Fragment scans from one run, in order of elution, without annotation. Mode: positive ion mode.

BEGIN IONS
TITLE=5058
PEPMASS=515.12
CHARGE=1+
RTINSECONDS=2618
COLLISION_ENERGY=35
184.94 3
339.01 5
339.20 5
353.01 100
354.00 18
354.96 2
355.19 3
386.18 3
387.09 12
416.67 3
425.01 15
426.05 4
428.02 3
432.54 3
437.05 3
439.73 2
496.10 5
496.87 3
497.18 3
498.18 5
500.06 24
501.04 5
END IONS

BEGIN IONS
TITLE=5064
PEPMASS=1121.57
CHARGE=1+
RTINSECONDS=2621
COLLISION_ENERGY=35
439.18 3
863.39 2
974.96 2
994.48 6
1037.53 3
1065.50 100
1095.61 3
1105.59 24
END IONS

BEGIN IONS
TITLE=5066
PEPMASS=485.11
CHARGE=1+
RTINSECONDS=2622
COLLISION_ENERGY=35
184.81 10
184.98 9
253.45 3
285.85 4
302.86 4
303.18 5
321.15 7
321.91 4
322.11 4
323.00 100
324.01 19
325.02 4
365.00 4
395.08 13
395.35 6
396.03 4
396.14 4
406.99 4
443.10 46
443.83 11
449.07 10
467.05 8
END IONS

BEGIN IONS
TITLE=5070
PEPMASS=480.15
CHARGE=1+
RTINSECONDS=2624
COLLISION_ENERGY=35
301.01 100
319.03 6
332.96 2
437.19 2
437.86 11
438.87 2
439.90 14
END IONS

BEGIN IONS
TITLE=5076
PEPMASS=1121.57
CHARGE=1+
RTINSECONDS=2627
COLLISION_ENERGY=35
439.13 3
863.35 4
948.56 3
994.51 9
1037.58 5
1061.50 2
1065.54 100
1095.56 4
1105.61 27
END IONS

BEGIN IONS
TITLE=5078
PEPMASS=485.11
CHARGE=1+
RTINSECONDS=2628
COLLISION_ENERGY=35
184.91 10
321.73 3
322.91 100
323.97 23
365.05 6
376.95 3
395.04 13
395.82 4
402.01 3
405.15 3
430.06 5
441.89 3
442.93 10
443.26 7
443.86 24
445.01 5
448.86 5
461.03 3
461.31 3
461.45 3
466.93 4
475.05 3
END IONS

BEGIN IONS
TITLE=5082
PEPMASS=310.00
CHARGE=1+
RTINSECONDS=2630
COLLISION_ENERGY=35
174.96 4
176.90 10
201.89 10
202.91 3
203.86 17
208.04 6
208.75 3
209.05 8
209.99 5
210.83 3
210.99 3
239.93 3
243.93 30
244.96 18
245.99 53
247.00 13
266.82 6
267.83 48
268.83 7
280.96 10
281.91 100
282.91 10
END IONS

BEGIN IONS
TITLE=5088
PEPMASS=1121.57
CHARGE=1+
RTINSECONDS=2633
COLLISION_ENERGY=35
863.53 2
994.49 8
1037.43 4
1037.70 3
1065.59 100
1095.57 4
1105.60 24
END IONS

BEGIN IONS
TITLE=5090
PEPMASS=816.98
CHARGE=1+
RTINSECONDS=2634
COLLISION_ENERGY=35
241.93 12
343.88 15
345.86 26
347.90 12
437.88 45
438.83 10
439.05 9
439.86 100
440.46 7
440.76 14
441.00 16
441.85 58
443.86 7
457.51 10
531.89 9
533.89 15
535.84 10
618.95 11
622.10 5
622.84 8
623.10 13
655.27 6
END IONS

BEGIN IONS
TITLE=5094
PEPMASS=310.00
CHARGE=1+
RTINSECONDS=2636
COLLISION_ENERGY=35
174.86 5
176.87 13
201.86 13
202.86 6
203.90 26
207.94 7
209.03 8
209.96 6
210.99 6
224.92 4
239.99 3
243.87 28
244.98 24
245.95 69
246.93 17
253.03 2
266.81 9
267.82 51
268.84 7
280.96 12
281.92 100
282.95 12
END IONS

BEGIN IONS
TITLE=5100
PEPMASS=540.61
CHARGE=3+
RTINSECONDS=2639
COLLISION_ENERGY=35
456.11 3
482.10 3
491.14 17
491.42 15
491.75 8
497.67 6
498.16 2
509.59 14
510.15 3
521.26 2
522.18 2
523.13 3
525.42 7
525.82 6
531.21 3
583.05 4
626.17 2
679.72 4
680.24 4
736.27 100
736.78 84
737.27 26
END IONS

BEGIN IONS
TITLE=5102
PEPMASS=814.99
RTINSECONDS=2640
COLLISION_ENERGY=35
241.85 10
243.99 5
343.89 20
345.89 18
437.83 86
438.81 22
439.86 100
440.86 11
441.09 8
441.86 24
455.67 5
457.55 11
531.77 11
532.03 7
533.83 18
616.89 8
667.20 7
734.60 5
796.34 16
796.86 6
797.09 5
804.27 5
END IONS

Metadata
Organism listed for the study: Lotus japonicus
Acquired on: LTQ-FT (Thermo Fisher Scientific)
Run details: ecotype: B-129; tissue: stem; organism: Lotus japonicus
Title: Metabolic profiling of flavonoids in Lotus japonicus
